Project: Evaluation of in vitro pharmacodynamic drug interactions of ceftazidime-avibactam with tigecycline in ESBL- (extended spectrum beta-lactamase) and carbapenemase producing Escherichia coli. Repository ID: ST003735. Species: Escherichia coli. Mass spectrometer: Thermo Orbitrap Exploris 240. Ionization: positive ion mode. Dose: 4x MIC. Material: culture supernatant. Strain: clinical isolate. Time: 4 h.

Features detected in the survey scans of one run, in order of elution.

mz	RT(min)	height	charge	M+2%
489.2411	14.11	7.3e5	-	-
393.1986	14.12	7.2e5	2	-
405.2090	14.14	1.0e6	1	-
503.3184	14.14	8.7e5	1	-
405.1978	14.14	6.7e5	-	-
371.0249	14.15	1.0e6	-	-
256.6448	14.15	8.7e5	-	-
252.1629	14.15	7.9e5	2	-
512.2822	14.15	7.4e5	-	-
486.2485	14.15	6.5e5	2	-
88.0392	14.17	3.0e6	1	-
361.1828	14.18	3.7e6	1	-
304.1613	14.18	3.5e6	1	-
120.0654	14.18	3.0e6	-	-
275.1712	14.20	8.6e5	1	-
333.1402	14.20	7.2e5	1	-
425.2141	14.21	3.3e6	1	-
303.1773	14.21	7.2e5	-	-
204.1341	14.23	6.3e6	-	-
532.2721	14.23	7.6e5	1	-
718.8646	14.24	2.1e6	2	-
222.6556	14.24	6.9e5	2	-
428.7351	14.24	6.0e5	2	-
573.2984	14.26	1.8e6	1	-
84.0806	14.26	1.1e6	-	-
173.1283	14.26	9.7e5	1	-
217.1181	14.28	6.1e6	1	-
287.1235	14.28	4.3e6	1	-
120.0653	14.28	2.9e6	-	-
275.2074	14.28	7.2e5	1	-
186.1235	14.28	6.0e5	-	-
163.1075	14.29	5.2e6	1	-
333.1878	14.29	1.3e6	1	11
128.0704	14.29	8.8e5	-	-
145.0970	14.29	8.0e5	-	-
347.1922	14.29	6.1e5	-	-
338.1820	14.31	4.0e6	1	-
318.2132	14.31	1.1e6	-	-
261.1555	14.31	9.3e5	-	-
70.0650	14.32	4.0e6	-	-
